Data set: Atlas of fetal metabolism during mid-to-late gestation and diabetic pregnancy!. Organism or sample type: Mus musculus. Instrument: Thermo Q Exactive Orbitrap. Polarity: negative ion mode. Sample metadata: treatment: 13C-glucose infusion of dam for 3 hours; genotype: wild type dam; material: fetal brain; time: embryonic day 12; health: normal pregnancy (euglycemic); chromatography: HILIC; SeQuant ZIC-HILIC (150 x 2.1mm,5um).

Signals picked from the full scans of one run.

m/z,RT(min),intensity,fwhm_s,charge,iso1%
127.0240,6.59,2.2e4,16,-,-
191.0087,6.59,1.7e4,16,-,-
248.9762,6.59,1.5e4,12,-,-
347.1002,6.64,1.7e5,22,1,14
201.7998,6.64,1.3e5,12,-,-
158.8445,6.64,8.7e4,19,-,-
304.0135,6.64,8.0e4,22,-,-
294.9910,6.64,7.3e4,45,-,-
96.9575,6.64,7.1e4,19,-,-
139.9824,6.64,5.9e4,26,-,-
257.8171,6.64,5.7e4,19,-,-
193.8133,6.64,5.6e4,10,-,-
166.8309,6.64,5.2e4,13,-,-
255.8201,6.64,4.9e4,26,-,-
134.8629,6.64,4.8e4,41,-,-
204.7893,6.64,4.7e4,16,-,-
152.8815,6.64,4.7e4,19,-,-
150.8844,6.64,4.7e4,19,-,-
170.8311,6.64,4.5e4,32,-,-
314.9029,6.64,3.4e4,16,-,-
271.9579,6.64,2.3e4,22,-,-
227.0061,6.64,2.3e4,19,-,-
182.9796,6.64,2.3e4,19,-,-
361.9717,6.64,2.1e4,16,-,-
216.0855,6.64,2.1e4,67,-,-
96.9560,6.64,1.9e4,16,-,-
190.9893,6.64,1.9e4,16,-,-
133.0500,6.70,1.3e5,267,-,-
572.0752,6.70,1.1e5,23,1,30
260.9959,6.70,1.1e5,16,-,-
254.8799,6.70,1.1e5,22,-,-
252.8820,6.70,1.1e5,22,-,-
262.9938,6.70,9.3e4,16,-,-
280.1015,6.70,9.0e4,23,1,28
250.0912,6.70,7.8e4,19,-,-
348.0843,6.70,7.2e4,23,-,-
325.0919,6.70,7.1e4,19,-,-
306.0104,6.70,6.4e4,22,-,-
358.1229,6.70,3.7e4,26,-,-
301.9872,6.70,3.1e4,13,-,-
251.0945,6.70,3.1e4,16,-,-
132.0644,6.70,3.1e4,19,-,-
256.1114,6.70,2.9e4,13,-,-
269.0126,6.70,2.9e4,29,-,-
346.0050,6.70,2.9e4,13,-,-
317.1062,6.70,2.9e4,16,-,-
259.0569,6.70,2.7e4,19,-,-
285.5341,6.70,2.6e4,16,-,-
227.0318,6.70,2.6e4,16,-,-
363.9687,6.70,2.5e4,16,-,-
289.0674,6.70,2.2e4,12,-,-
286.0677,6.70,2.1e4,13,-,-
223.0663,6.74,2.0e5,19,-,-
161.0069,6.74,1.9e5,32,-,-
286.9098,6.74,1.5e5,23,-,-
290.0859,6.74,1.2e5,19,-,-
206.0284,6.74,1.0e5,97,-,-
326.0622,6.74,9.3e4,16,-,-
209.9319,6.74,8.7e4,23,-,-
176.0543,6.74,8.4e4,19,-,-
383.0437,6.74,8.2e4,38,-,-
225.0633,6.74,7.8e4,19,-,-
131.0441,6.74,7.8e4,23,-,-
288.9068,6.74,7.5e4,19,-,-
214.9942,6.74,7.2e4,32,-,-
299.9902,6.74,7.1e4,16,-,-
220.0560,6.74,4.8e4,16,-,-
180.9889,6.74,4.6e4,29,-,-
364.9820,6.74,4.6e4,23,-,-
390.9782,6.74,4.3e4,23,-,-
232.9225,6.74,4.0e4,23,-,-
285.0434,6.74,3.9e4,16,-,-
224.0106,6.74,3.8e4,26,-,-
211.9291,6.74,3.5e4,19,-,-
72.9913,6.74,3.3e4,26,-,-
286.1216,6.74,3.3e4,16,-,-
185.0103,6.74,3.1e4,16,-,-
262.0719,6.74,2.8e4,13,-,-
373.0958,6.74,2.7e4,13,-,-
420.1055,6.74,2.5e4,13,-,-
417.1763,6.74,2.5e4,22,-,-
212.9262,6.74,2.4e4,13,-,-
311.1061,6.74,2.3e4,13,-,-
139.0049,6.74,2.2e4,19,-,-
245.0051,6.74,2.2e4,32,-,-
209.9871,6.74,2.2e4,32,-,-
287.9094,6.74,1.8e4,13,-,-
170.9947,6.80,1.8e5,32,-,-
189.0859,6.80,1.6e5,19,-,-
144.0042,6.80,1.5e5,29,-,-
193.0112,6.80,1.4e5,16,-,-
99.0068,6.80,1.4e5,38,-,-
87.0068,6.80,1.0e5,50,-,-
216.0490,6.80,9.8e4,22,-,-
292.0140,6.80,9.5e4,16,-,-
195.0379,6.80,8.9e4,19,-,-
178.0045,6.80,8.2e4,16,-,-
247.0384,6.80,6.9e4,29,-,-
418.1089,6.80,6.6e4,19,-,-
256.0476,6.80,6.4e4,25,-,-
253.0075,6.80,6.0e4,13,-,-
118.0350,6.80,5.9e4,19,-,-
244.0209,6.80,5.7e4,29,-,-
187.0896,6.80,5.7e4,22,-,-
274.1753,6.80,4.9e4,16,-,-
299.9995,6.80,4.7e4,13,-,-
321.0467,6.80,4.6e4,19,-,-
247.0483,6.80,4.1e4,13,-,-
339.0713,6.80,3.9e4,16,-,-
189.0745,6.80,3.8e4,32,-,-
118.0455,6.80,3.6e4,13,-,-
195.0311,6.80,3.2e4,19,-,-
210.0315,6.80,3.1e4,26,-,-
378.0943,6.80,3.0e4,32,-,-
318.0099,6.80,3.0e4,13,-,-
249.0550,6.80,3.0e4,23,-,-
226.9580,6.80,2.7e4,23,-,-
168.8341,6.80,2.6e4,23,-,-
372.9678,6.80,2.6e4,26,-,-
219.0595,6.80,2.5e4,13,-,-
202.0813,6.80,2.2e4,13,-,-
201.0150,6.80,2.0e4,16,-,-
250.0481,6.80,1.9e4,19,-,-
391.1064,6.86,1.8e5,16,-,-
385.1127,6.86,1.3e5,19,-,-
195.0764,6.86,1.2e5,19,-,-
195.0581,6.86,1.1e5,19,-,-
395.0092,6.86,1.0e5,16,-,-
369.0133,6.86,9.8e4,13,-,-
322.0926,6.86,8.3e4,19,-,-
195.0415,6.86,7.6e4,19,-,-
72.0073,6.86,6.9e4,22,-,-
300.1276,6.86,6.4e4,16,-,-
74.0229,6.86,6.2e4,22,-,-
182.9536,6.86,5.9e4,51,-,-
134.8925,6.86,5.7e4,35,-,-
158.0413,6.86,5.0e4,10,-,-
319.0010,6.86,4.9e4,19,-,-
298.0264,6.86,4.8e4,13,-,-
195.0084,6.86,4.5e4,13,-,-
198.0590,6.86,4.1e4,23,-,-
377.1273,6.86,3.6e4,13,-,-
320.9987,6.86,3.5e4,16,-,-
376.0028,6.86,3.2e4,13,-,-
376.0632,6.86,3.0e4,19,-,-
179.0173,6.86,2.9e4,26,-,-
143.5542,6.86,2.4e4,19,-,-
394.0129,6.86,2.2e4,13,-,-
331.0691,6.86,2.1e4,13,-,-
401.0539,6.86,2.0e4,19,-,-
127.9968,6.86,1.9e4,23,-,-
297.9702,6.91,2.1e5,13,-,-
435.1318,6.91,2.1e5,13,-,-
181.9638,6.91,1.9e5,13,-,-
376.9989,6.91,1.4e5,16,-,-
381.0694,6.91,1.4e5,23,-,-
399.0918,6.91,1.3e5,19,-,-
310.0756,6.91,1.3e5,19,-,-
201.0690,6.91,6.3e4,19,-,-
358.1327,6.91,6.2e4,13,-,-
177.0384,6.91,5.4e4,29,-,-
431.1007,6.91,5.0e4,13,-,-
229.0809,6.91,5.0e4,29,-,-
302.0706,6.91,5.0e4,16,-,-
341.0697,6.91,4.9e4,44,-,-
292.0652,6.91,3.9e4,57,-,-
375.1116,6.91,3.6e4,13,-,-
212.0026,6.91,3.0e4,13,-,-
221.0649,6.91,3.0e4,13,-,-
182.0201,6.91,2.8e4,13,-,-
357.0647,6.91,2.1e4,44,-,-
74.9920,6.91,2.0e4,142,-,-
282.0492,6.97,2.2e5,13,-,-
521.0295,6.97,1.7e5,13,-,-
239.0751,6.97,1.4e5,23,-,-
190.0300,6.97,1.4e5,22,-,-
306.0839,6.97,1.2e5,16,-,-
413.1312,6.97,1.0e5,13,-,-
195.0765,6.97,9.7e4,16,-,-
646.0433,6.97,8.7e4,16,-,-
443.1176,6.97,8.4e4,16,-,-
396.0153,6.97,7.4e4,9,-,-
182.9706,6.97,7.0e4,99,-,-
286.9757,6.97,6.8e4,16,-,-
585.1200,6.97,5.9e4,22,-,-
314.0165,6.97,5.1e4,25,-,-
396.0028,6.97,4.4e4,16,-,-
298.1120,6.97,4.0e4,16,-,-
166.0204,6.97,2.9e4,146,-,-
223.0479,6.97,2.7e4,35,-,-
159.0640,7.01,9.6e4,22,-,-
195.0804,7.01,8.7e4,19,-,-
231.0966,7.01,8.3e4,31,-,-
334.0789,7.01,4.9e4,13,-,-
143.0328,7.01,4.2e4,71,-,-
999.1020,7.07,1.7e5,15,-,-
124.0256,7.07,1.7e5,34,-,-
222.0598,7.07,5.7e4,25,-,-
881.1597,7.07,5.2e4,15,-,-
936.5952,7.07,5.1e4,15,-,-
